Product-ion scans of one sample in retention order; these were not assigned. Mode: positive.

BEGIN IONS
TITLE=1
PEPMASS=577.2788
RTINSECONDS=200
153.0628 33
159.1155 41
167.0773 51
169.0952 32
187.0714 45
217.0825 39
219.1041 32
223.0352 48
225.0230 63
235.1487 45
243.0359 61
261.0378 100
265.1427 59
285.1346 47
293.1071 32
293.1338 34
299.0543 79
307.1504 63
308.1501 34
316.0638 43
317.0752 51
319.1235 34
319.1556 60
335.1834 53
351.1698 40
401.1669 39
575.2006 95
575.2991 42
END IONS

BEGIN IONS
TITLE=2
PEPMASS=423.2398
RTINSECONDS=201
105.0687 9
107.0471 7
109.0270 5
115.0516 6
122.0360 5
123.0438 20
124.0500 6
129.0702 6
133.0642 5
134.0368 5
137.0593 4
145.0673 6
151.0385 9
152.0470 5
158.0710 5
159.0797 9
163.0746 5
167.0703 100
168.0729 18
173.0615 7
181.0841 10
193.0863 9
201.0934 6
205.0873 8
206.0882 5
219.0966 6
233.1188 5
261.1146 4
END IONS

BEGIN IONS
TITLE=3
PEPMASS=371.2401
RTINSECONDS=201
91.0549 50
105.0700 89
107.0856 82
119.0846 49
121.1025 61
122.0720 45
131.0876 44
133.1019 100
135.0795 31
137.0947 79
143.0498 34
145.0974 31
148.0506 45
151.0770 32
151.1092 40
165.1322 38
167.0683 35
173.1307 40
175.1465 32
185.1132 36
191.1440 69
203.0683 43
209.1543 63
218.1309 44
219.1306 44
221.0617 33
237.1382 38
369.1908 31
END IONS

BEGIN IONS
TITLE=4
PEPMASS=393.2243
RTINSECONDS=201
92.0373 11
104.0627 11
105.0695 10
108.0562 11
115.0563 16
117.0736 10
123.0439 10
133.0693 16
134.0370 15
137.0610 34
141.0672 10
143.0866 11
161.1141 11
167.0703 100
168.0759 19
171.0329 10
175.1087 17
185.1127 14
190.0779 11
193.0842 19
195.1031 11
202.9777 12
204.1494 10
233.1313 11
246.1095 10
264.1372 17
378.2001 10
391.1733 10
END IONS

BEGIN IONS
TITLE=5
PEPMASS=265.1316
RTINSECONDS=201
102.0472 19
103.0541 12
107.0864 19
115.0546 100
116.0599 23
117.0682 27
127.0527 33
128.0616 57
129.0374 14
129.0659 24
130.0392 23
132.0537 12
143.0507 14
145.0660 29
147.0446 34
148.0477 21
155.0616 18
156.0584 57
157.0618 18
171.1004 12
173.0595 46
175.0391 20
189.0556 12
190.0629 75
191.0676 15
205.0829 13
217.0870 32
227.1337 33
END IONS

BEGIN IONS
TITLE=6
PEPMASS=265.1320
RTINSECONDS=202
92.0555 12
102.0469 39
103.0541 11
115.0534 100
116.0601 10
117.0701 41
125.0943 10
127.0532 25
128.0626 35
130.0426 12
132.0513 18
144.0545 10
145.0651 36
147.0431 39
148.0456 11
155.0582 21
156.0568 42
158.0347 10
173.0607 52
174.0636 14
175.0407 20
189.0560 17
190.0612 84
191.0669 13
202.0655 11
205.0844 22
217.0901 37
227.1308 19
END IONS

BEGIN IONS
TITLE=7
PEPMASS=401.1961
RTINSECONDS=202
107.0501 29
116.0637 25
151.0389 24
152.0476 20
156.0557 52
161.0558 25
167.0705 100
182.0702 21
184.0540 23
202.0670 20
207.0737 30
217.0873 54
219.0817 24
235.0759 28
236.0895 21
247.0747 33
248.0834 26
252.0770 21
264.0804 23
267.0767 30
271.1004 24
275.0746 26
282.0857 23
307.0977 22
308.1029 31
315.0866 52
316.0882 31
330.1079 25
END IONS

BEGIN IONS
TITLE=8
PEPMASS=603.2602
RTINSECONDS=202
94.0372 35
137.0588 61
154.0600 36
165.0512 33
167.0708 84
181.0474 69
185.0425 35
197.0817 56
207.1264 49
208.0806 28
209.0832 28
219.1098 33
255.0658 29
255.1274 31
307.1555 35
321.1303 33
331.1231 95
337.1659 34
338.1917 32
363.2001 31
365.1555 50
367.2108 30
411.1671 28
419.1380 33
425.1264 28
440.1472 91
441.1451 100
442.1550 42
END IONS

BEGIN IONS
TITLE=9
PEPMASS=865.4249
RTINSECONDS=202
137.0607 7
149.0975 5
163.0756 5
167.0663 6
173.0633 8
181.0489 10
185.0436 6
203.1200 5
207.1007 9
248.1525 5
251.0898 6
276.0907 5
285.1324 48
286.1344 13
321.1643 5
334.1871 5
339.1231 6
440.1451 10
441.1516 5
445.1836 34
446.1897 5
447.1833 6
563.2262 5
577.2230 5
603.2039 100
604.2045 47
605.2073 14
820.4396 5
END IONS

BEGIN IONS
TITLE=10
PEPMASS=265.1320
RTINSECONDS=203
102.0473 37
103.0532 22
104.0608 15
115.0548 100
116.0591 29
117.0687 36
127.0532 20
128.0618 41
130.0407 17
131.0516 13
144.0549 13
145.0624 23
147.0434 37
155.0619 15
156.0554 68
157.0251 20
157.0616 21
159.0418 13
160.0541 14
172.0477 16
173.0605 41
175.0387 39
189.1250 14
190.0619 62
191.0660 17
203.0723 12
205.0825 17
217.0852 25
END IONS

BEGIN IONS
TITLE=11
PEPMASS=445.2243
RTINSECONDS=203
95.0964 70
97.0683 66
114.1062 67
140.1147 54
145.1022 59
149.0551 58
156.0534 54
163.0813 60
164.0248 68
166.1173 56
167.0670 73
173.0675 60
175.0430 57
175.0782 58
183.0678 79
199.0252 61
205.0634 56
243.0850 100
252.0235 58
255.0378 59
263.1227 62
267.0878 58
267.1181 63
267.1539 64
268.1526 57
283.1448 78
419.2074 58
430.2188 58
END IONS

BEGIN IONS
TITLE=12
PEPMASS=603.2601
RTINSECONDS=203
153.0520 35
181.0465 100
183.0688 28
185.0434 48
191.0360 48
211.0630 27
219.0118 38
224.0938 29
239.0897 30
250.1131 40
255.0836 46
265.1421 51
287.1269 27
307.1510 62
308.1540 38
309.1564 27
321.1361 32
321.1667 39
322.1274 33
339.1800 30
341.1549 65
363.1664 36
367.2171 29
395.2051 45
425.1195 29
440.1442 46
441.1511 54
442.1472 32
END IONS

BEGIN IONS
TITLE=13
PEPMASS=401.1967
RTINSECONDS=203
92.0603 13
95.9197 13
107.0456 27
109.0651 13
127.1010 12
139.9452 18
152.0440 14
156.0575 23
158.0729 13
167.0724 18
173.0689 22
174.0753 14
191.0745 12
203.0803 14
206.0890 17
219.0825 27
236.0416 17
237.1218 13
265.0845 14
269.0891 28
272.1530 100
277.0802 13
307.1133 13
308.1096 16
315.0882 16
325.1006 15
330.1121 17
353.1634 12
END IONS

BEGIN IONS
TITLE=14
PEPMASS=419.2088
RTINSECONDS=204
107.0492 17
115.0549 29
117.0697 48
123.0423 23
133.0655 18
145.0636 62
147.0440 15
156.0562 42
157.0648 15
159.0821 17
167.0698 100
173.0598 78
174.0629 18
184.0535 19
190.0634 58
203.0699 35
204.0750 21
205.0851 89
206.0955 16
207.1014 17
208.0539 19
217.0860 100
218.0893 15
235.0999 19
291.1021 18
300.0876 15
315.0903 33
330.1093 25
END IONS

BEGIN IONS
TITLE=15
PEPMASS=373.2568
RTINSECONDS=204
91.0546 9
95.0863 22
104.0606 7
105.0684 17
107.0861 43
109.0676 21
109.1012 100
110.1052 13
111.0800 12
117.0686 9
119.0845 21
120.0941 7
121.1012 18
123.0811 34
123.1155 12
133.1019 20
135.1174 65
137.0972 29
149.1320 24
151.1116 25
151.1492 23
165.1660 14
175.1475 59
177.0888 8
191.1432 6
193.1592 91
194.1629 11
211.1712 41
END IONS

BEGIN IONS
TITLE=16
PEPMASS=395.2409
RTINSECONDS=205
109.1104 45
111.1098 44
118.0763 41
123.0797 41
124.0512 47
133.0732 43
135.0812 77
136.0814 42
145.1013 100
150.1046 42
165.1218 45
165.1397 44
167.0697 88
175.1667 45
181.0514 44
185.0534 48
190.0917 44
195.1254 50
199.0729 72
213.1250 44
217.0972 46
225.0862 43
235.1301 69
251.1199 60
263.0807 50
279.1235 44
335.1805 64
393.1954 72
END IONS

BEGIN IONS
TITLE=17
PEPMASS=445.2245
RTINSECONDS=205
102.0602 61
103.0550 60
107.0497 60
123.0411 95
124.0490 70
139.1561 64
149.0943 82
152.0403 67
155.0737 67
159.0756 71
168.0064 59
172.0774 64
175.0469 63
189.0485 83
199.0701 79
203.9961 70
232.0639 60
235.1000 60
237.1170 59
239.1204 84
247.0947 61
257.1030 61
258.0444 59
263.1227 66
283.1537 100
285.1345 86
290.0919 67
443.2130 63
END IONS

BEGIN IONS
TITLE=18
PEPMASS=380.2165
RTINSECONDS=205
92.0507 10
119.0845 10
121.0645 10
127.0775 11
135.0141 10
146.0851 10
149.0199 10
149.0582 44
150.0656 51
152.0599 10
152.0943 11
153.1580 11
155.0143 11
155.0877 10
157.0650 10
160.0633 11
161.0681 13
163.0746 13
163.1143 10
166.9933 11
176.0415 10
248.1384 100
249.1412 29
257.0966 11
267.1571 12
319.1815 11
321.3855 11
378.1925 15
END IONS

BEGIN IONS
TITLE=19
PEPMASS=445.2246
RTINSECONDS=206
85.8843 45
107.0470 46
123.0497 45
145.0340 45
147.0560 53
149.0731 51
151.0385 43
167.0677 91
173.0479 45
177.0241 56
179.0712 48
180.0878 46
189.0663 62
193.8909 43
202.1425 49
203.0726 43
204.0412 45
211.1002 43
239.1385 49
249.1444 47
254.0982 49
263.0928 46
265.1462 50
272.0970 44
274.1608 46
283.1469 100
351.0993 45
442.2394 47
END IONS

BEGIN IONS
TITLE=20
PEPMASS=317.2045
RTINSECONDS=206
75.9002 7
93.0645 8
97.0328 7
97.0622 7
100.0132 9
103.0547 10
105.0682 20
106.0765 6
107.0495 100
108.0507 7
119.0478 15
120.0375 8
123.0430 16
131.0779 12
133.0630 14
135.1687 7
147.0439 12
147.0792 10
163.0557 7
165.0188 23
167.0338 30
167.0701 8
168.1402 7
175.0532 7
179.0725 7
184.0346 7
187.1103 8
204.1463 8
END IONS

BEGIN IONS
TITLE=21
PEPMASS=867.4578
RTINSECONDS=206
105.0704 9
115.9787 10
129.0633 15
133.0641 12
137.0583 18
150.0824 10
167.0691 13
181.0506 16
183.0770 10
188.1100 9
189.1275 10
203.1010 11
209.0797 10
209.1631 9
219.0778 9
221.1176 10
297.1480 11
321.1176 10
347.1934 9
353.0965 10
378.4007 9
445.1812 100
445.2651 16
446.1868 46
447.1907 13
479.2889 9
497.1563 15
511.2452 13
END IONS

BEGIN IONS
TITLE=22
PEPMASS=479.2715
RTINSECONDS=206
107.0490 100
108.0517 10
121.0625 10
129.0662 7
133.0651 29
137.0604 17
145.0641 14
147.0813 19
158.0767 8
159.0810 10
161.0980 10
173.0618 12
173.1027 8
181.0481 9
183.0966 9
187.0755 7
187.1094 37
189.0535 8
189.1221 8
211.0825 8
213.0889 9
239.1016 8
255.1065 9
265.1427 8
281.1557 20
291.1190 13
325.1394 11
479.2706 8
END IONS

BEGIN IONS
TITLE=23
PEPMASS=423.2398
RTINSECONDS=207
98.9798 5
103.0540 17
105.0692 6
107.0521 15
108.0559 7
123.0445 23
124.0487 10
129.0709 13
131.0496 6
141.0741 6
147.0470 6
150.0299 7
151.0397 7
151.0768 7
152.0455 7
154.0635 6
159.0793 9
166.0567 6
167.0700 100
168.0709 12
175.0730 6
193.0849 15
194.0876 6
206.0872 6
233.1170 8
291.0934 6
308.1067 6
421.2172 7
END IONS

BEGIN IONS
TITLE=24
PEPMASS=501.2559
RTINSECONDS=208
83.8891 61
103.0649 60
110.0577 100
112.9702 66
113.0950 61
117.0691 62
154.1461 73
161.1054 90
167.0681 73
169.0464 67
180.0877 65
185.0773 65
207.1004 58
211.0775 65
219.0555 88
219.0878 84
224.1886 58
225.1060 63
227.0551 72
243.1000 80
286.0950 62
289.1065 59
297.0691 59
303.1458 62
315.1231 65
340.1566 62
491.9307 62
499.2638 100
END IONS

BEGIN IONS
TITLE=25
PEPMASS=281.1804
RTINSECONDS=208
95.0501 13
98.9817 13
99.9376 13
103.0528 13
105.0681 24
107.0483 100
107.0700 17
108.0510 18
115.0556 22
117.0787 14
122.0590 12
131.0481 12
132.0557 32
133.0639 30
136.0788 13
145.0651 20
145.0819 15
145.1010 26
146.0722 17
147.0823 29
159.0821 19
161.0558 12
165.0652 12
173.0899 24
187.1115 17
194.0681 13
194.1568 12
225.0499 12
END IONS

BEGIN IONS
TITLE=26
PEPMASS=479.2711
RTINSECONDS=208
105.0721 5
107.0487 100
108.0496 8
117.0686 10
121.0626 5
133.0648 29
137.0608 8
145.0645 11
146.0728 7
147.0804 18
149.0593 20
157.0621 6
159.0792 6
161.0620 5
161.0921 10
171.0811 7
173.0584 13
185.0680 6
187.1124 18
188.1130 11
265.0827 5
269.1378 5
281.1554 9
291.1201 25
291.1595 6
293.1362 10
407.1962 6
479.2651 6
END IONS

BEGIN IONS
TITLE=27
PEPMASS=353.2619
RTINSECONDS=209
71.0900 9
87.9142 8
97.0329 9
117.0692 8
157.0684 8
157.1008 9
161.0080 8
163.0381 11
167.1054 9
176.0361 8
184.1050 10
185.1103 8
193.1470 8
207.0370 8
213.1277 10
225.1159 8
235.9696 8
263.1580 9
279.0823 8
293.1572 8
293.1786 9
306.2181 8
333.1513 11
334.1762 9
335.1500 8
335.2168 29
336.2127 9
351.1772 100
END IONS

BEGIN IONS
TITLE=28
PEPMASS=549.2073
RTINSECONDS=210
61.9856 26
137.0597 27
154.0601 34
161.0955 28
176.0468 32
178.1268 24
180.0855 23
181.0488 50
183.0571 24
186.0855 34
201.0530 23
207.0655 28
220.0381 41
249.1190 23
267.1564 27
268.1743 25
283.0933 40
283.1451 35
291.0071 24
291.1140 34
307.1541 100
308.1469 31
321.1590 30
365.0769 24
531.2532 46
533.2679 35
546.4767 23
547.1884 46
END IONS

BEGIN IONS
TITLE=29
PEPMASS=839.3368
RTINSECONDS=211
107.0510 6
109.0271 6
110.0366 10
131.0886 5
137.0574 7
151.0394 37
152.0418 6
153.0568 8
161.0587 6
164.1140 6
173.0899 5
175.0405 5
181.0490 100
182.0521 18
185.0814 6
199.0598 9
203.1025 6
247.0885 6
253.0809 5
275.0940 19
295.0842 8
313.0971 11
321.2073 6
325.0870 7
343.1060 7
345.1968 6
451.2650 8
549.1578 8
END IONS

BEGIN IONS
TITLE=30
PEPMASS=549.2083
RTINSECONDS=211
123.0830 43
124.0469 59
133.0655 43
140.0464 56
146.0611 63
150.9487 41
153.0591 50
158.0045 42
181.0526 100
189.1216 44
220.0360 65
223.1022 59
234.1163 59
246.8354 43
255.0977 41
265.1480 50
267.1546 82
277.1184 53
277.1546 45
279.1904 54
281.1261 50
295.1946 47
305.1880 59
307.1495 95
365.1415 68
367.2028 46
534.1367 72
547.1770 43
END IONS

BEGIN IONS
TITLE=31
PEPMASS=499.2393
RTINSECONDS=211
95.0531 66
105.0714 85
107.9838 57
115.0343 53
137.0621 65
151.0335 88
165.0866 56
167.1133 52
181.0512 81
185.0751 100
189.0513 60
209.0986 61
219.0858 56
231.0623 79
231.1470 58
253.0838 73
255.1141 71
265.0712 82
265.1523 56
269.8781 62
309.2043 83
313.1260 82
314.1437 70
325.1919 77
464.2210 66
497.2320 54
497.2684 97
497.3851 54
END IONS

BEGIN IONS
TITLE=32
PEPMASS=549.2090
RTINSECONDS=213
48.9040 28
137.0600 31
138.0289 38
153.0508 30
171.1162 33
181.0493 100
205.1378 25
206.0518 40
207.0616 26
220.0348 57
263.1407 29
265.1412 35
267.1525 36
291.1546 31
307.1465 31
309.1728 31
323.1613 36
327.1450 25
347.1539 28
351.1647 29
359.1603 25
365.1435 75
365.1937 69
367.1668 32
368.1627 27
369.2148 28
521.3945 26
547.2841 32
END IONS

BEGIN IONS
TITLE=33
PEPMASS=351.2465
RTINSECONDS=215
94.0668 20
121.0508 20
123.0499 20
141.0271 22
150.9731 21
159.0285 19
163.0712 18
167.1209 20
177.0694 27
181.0541 20
191.0690 19
194.0713 23
207.0350 22
209.0255 20
210.1136 21
216.2162 18
235.1216 18
240.0500 19
249.1527 20
251.1228 28
259.1908 20
264.1494 18
274.1185 20
293.1744 33
294.1807 39
305.2169 19
333.2040 100
349.1974 33
END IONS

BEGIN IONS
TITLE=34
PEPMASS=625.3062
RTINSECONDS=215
111.0456 3
117.0685 3
140.0466 11
144.0922 3
151.0385 14
155.0697 5
159.0809 4
167.0718 5
175.1100 4
181.0500 100
182.0519 18
183.0536 6
193.0843 4
199.0599 5
205.1338 3
209.0731 3
211.0715 4
219.0942 3
221.0707 3
247.1359 4
265.1418 7
265.1763 3
279.1590 3
280.9760 3
307.1551 3
326.0966 3
352.2141 3
377.2186 4
END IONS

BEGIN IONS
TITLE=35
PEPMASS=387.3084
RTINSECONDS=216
178.1196 28
179.1234 5
205.1316 100
206.1337 10
END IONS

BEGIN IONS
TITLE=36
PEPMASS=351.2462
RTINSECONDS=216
95.0453 31
105.0327 32
105.0683 29
107.0476 31
108.0602 36
109.0651 33
109.1004 29
121.0682 34
133.0618 36
141.0602 32
147.1180 55
151.0837 34
153.0916 30
159.1138 51
180.2216 31
202.1353 32
203.1053 46
204.1439 31
207.1334 47
221.0264 35
222.1362 33
237.1320 33
265.0293 38
285.3361 35
333.2050 100
335.1915 48
349.1642 51
349.2016 53
END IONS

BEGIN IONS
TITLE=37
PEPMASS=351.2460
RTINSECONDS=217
109.0657 31
110.8794 32
134.9656 28
145.0654 29
167.0728 31
167.1082 28
171.0409 28
173.1330 27
187.1296 27
190.0900 37
191.0938 27
202.0751 32
207.9747 31
209.0658 29
226.1497 29
231.0141 32
235.0949 83
236.1005 30
244.1467 27
246.9417 28
251.1244 71
259.0838 30
264.1620 27
291.1550 38
293.1638 48
325.6671 28
333.2005 100
334.1964 40
END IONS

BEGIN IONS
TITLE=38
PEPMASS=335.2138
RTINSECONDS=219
86.8992 67
109.1015 60
119.0812 64
121.0114 57
133.0274 60
135.0996 58
145.1014 69
147.0602 62
157.0661 68
157.0985 60
161.0941 58
166.1173 61
167.1035 77
169.1017 70
171.1189 63
175.1088 58
180.0908 70
181.1036 60
185.0588 61
188.1119 73
192.1397 63
205.0797 60
209.1060 63
221.0866 100
235.1427 79
243.0944 61
287.2000 58
333.1301 64
END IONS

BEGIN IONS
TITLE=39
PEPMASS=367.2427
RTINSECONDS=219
105.0707 28
117.0672 23
131.0805 22
132.1024 20
133.0985 27
147.0794 27
167.0683 34
181.0555 21
183.1032 19
185.1129 24
189.0677 20
190.0741 24
195.1012 21
202.0779 23
205.1258 36
207.1097 29
234.1246 24
251.1271 66
265.1414 30
267.0999 20
275.1316 22
291.0996 20
291.1556 29
335.1747 27
349.2069 31
350.2003 34
365.1319 21
365.1944 100
END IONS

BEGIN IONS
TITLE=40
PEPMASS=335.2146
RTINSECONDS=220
98.9899 100
99.0493 77
103.0504 90
117.0669 77
119.0832 80
120.0203 85
131.0691 78
133.0962 75
136.0768 80
141.0691 85
147.0844 75
150.0120 82
158.9533 92
164.0988 80
171.0747 90
174.0683 82
194.1101 98
211.1353 88
227.0656 92
241.0432 85
242.1095 77
251.0932 97
254.2097 98
263.0970 83
272.1139 78
281.1594 83
307.0994 92
333.1680 82
END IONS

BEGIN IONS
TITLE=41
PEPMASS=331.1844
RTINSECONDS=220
91.0537 34
122.0352 65
128.0593 61
136.0559 38
137.0607 47
145.0632 37
149.0588 41
165.0702 100
167.0822 68
177.0708 34
181.0671 98
193.0972 37
195.0798 46
195.1094 33
197.0582 35
197.0815 46
199.0739 36
209.0623 34
210.0676 77
211.0712 48
221.0959 34
223.0354 46
223.0758 43
224.0829 33
225.0838 50
227.1042 57
253.0864 45
253.1216 75
END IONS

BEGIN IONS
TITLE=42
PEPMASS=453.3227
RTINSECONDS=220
107.0867 22
119.0506 16
121.0990 14
125.0366 14
150.1070 17
151.0367 14
153.0719 16
163.0814 16
165.0580 15
169.1128 16
177.0571 18
178.0499 22
182.0764 15
187.1178 15
221.0708 14
225.1161 15
228.1847 15
231.0956 19
248.9550 19
249.1135 15
289.1715 14
337.1553 17
433.2625 26
434.2599 16
435.1847 16
435.2732 34
450.2648 16
451.2620 100
END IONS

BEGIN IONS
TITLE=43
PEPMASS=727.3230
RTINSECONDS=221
107.0484 10
121.0633 13
125.0967 11
131.0464 13
137.0626 16
163.0784 13
181.0473 15
193.1149 12
217.1430 16
245.1542 17
247.1342 12
290.1701 13
327.1978 12
332.1913 11
351.1773 14
351.2138 13
352.2213 10
353.2146 12
363.2040 12
365.0853 15
366.1918 12
369.2191 11
381.1898 13
383.2092 14
399.1692 12
407.2167 15
453.1301 12
725.2444 100
END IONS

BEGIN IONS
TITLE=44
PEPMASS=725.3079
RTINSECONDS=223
95.0871 85
105.0679 50
107.0502 58
123.0805 62
131.0872 94
171.0771 50
179.1055 58
181.0494 80
191.1012 47
209.0856 46
221.1271 53
233.1181 58
247.1320 51
249.1446 51
280.1750 49
289.1426 51
296.1638 52
323.1755 52
335.1823 47
341.2144 45
366.1316 45
369.2140 60
375.1857 50
383.1434 100
423.2357 60
451.2363 45
465.2274 50
489.1321 55
END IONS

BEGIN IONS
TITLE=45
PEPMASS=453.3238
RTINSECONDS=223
96.0287 14
107.0722 14
109.0276 17
111.0826 14
136.0395 14
158.0993 14
160.0733 15
168.0836 14
171.1161 14
198.0891 20
203.0732 15
207.1378 14
225.0807 14
229.0503 14
251.0771 14
267.1082 21
296.1071 14
307.1567 15
313.1678 15
335.1911 18
359.1224 14
421.2248 18
427.3634 14
433.2498 33
434.2402 22
435.2705 58
436.2665 31
451.2668 100
END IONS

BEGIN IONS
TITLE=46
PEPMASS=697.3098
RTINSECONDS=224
123.0818 17
127.0860 13
135.0809 18
167.1033 13
169.0983 15
175.1149 20
181.0504 100
182.0573 15
195.1171 20
238.1709 16
247.1335 15
263.1406 19
301.0768 16
320.1950 14
323.1336 15
325.1512 15
331.1834 14
351.2108 21
353.1949 14
365.1981 14
373.7310 14
383.2050 25
395.2354 19
435.2349 13
515.3182 14
595.8082 13
694.3561 13
695.2325 36
END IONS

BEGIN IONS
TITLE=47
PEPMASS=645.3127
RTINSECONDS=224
107.0472 13
109.0297 11
121.0276 83
133.0609 10
135.0803 11
137.0585 26
139.0424 26
145.0635 14
151.0394 100
152.0446 12
153.0939 13
161.0953 13
167.0711 22
168.0818 11
173.0573 19
177.0533 15
181.0468 18
184.0715 19
201.1233 11
205.0843 17
211.1393 11
225.1277 13
283.0776 23
325.1830 11
335.1850 10
336.1846 12
341.1834 12
417.1546 12
END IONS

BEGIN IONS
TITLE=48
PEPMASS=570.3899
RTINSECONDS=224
104.1049 16
105.0713 12
117.0745 8
124.9994 14
137.0596 9
145.0992 8
153.0939 8
163.0761 12
166.0625 9
167.0679 11
173.1311 11
181.0493 26
184.0725 100
185.0776 11
237.7831 9
251.1621 11
288.1191 8
305.1367 20
309.2213 8
341.1128 11
412.2061 10
511.2842 9
516.3118 12
551.3058 9
567.3190 16
568.2704 12
568.3081 15
568.3371 9
END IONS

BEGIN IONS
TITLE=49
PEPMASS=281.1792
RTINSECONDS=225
60.0794 13
65.8888 14
94.0842 14
99.0413 13
99.9477 13
105.0696 28
107.0496 100
109.0650 27
117.1317 15
121.0973 13
131.0495 19
132.0583 18
133.0652 31
133.0989 22
134.0706 12
134.1006 12
135.0787 13
155.0629 21
174.1364 13
175.0140 12
178.0603 17
193.1305 12
200.0870 14
205.0583 16
215.0598 12
215.1181 13
265.1424 12
279.1561 37
END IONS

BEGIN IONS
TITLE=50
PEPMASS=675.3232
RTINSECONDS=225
119.0814 4
123.0448 5
137.0588 15
141.0508 3
147.0777 3
147.1180 4
149.1000 4
151.0392 100
152.0433 12
163.1092 3
165.0952 3
169.0486 8
180.0780 4
181.0491 12
203.1030 6
309.1683 3
313.0903 5
335.1797 10
349.2019 5
351.2136 4
END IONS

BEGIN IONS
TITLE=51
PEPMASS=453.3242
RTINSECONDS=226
97.1133 9
111.0846 9
127.1332 9
134.0960 9
150.0996 9
151.0419 11
163.0365 13
186.1017 11
217.1451 10
223.0629 12
247.1391 9
249.1502 10
271.1715 9
282.1203 10
305.1768 13
321.1466 9
332.3539 9
335.1444 10
344.1149 10
351.2162 10
360.2049 9
418.1327 10
433.2541 12
434.2663 13
435.2692 44
436.2742 19
450.7002 9
451.2624 100
END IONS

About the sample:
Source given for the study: LapTop
Acquired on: maXis
Study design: 47 runs from 96-well plate positions, measured on a maXis instrument.
Data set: LapTop v2
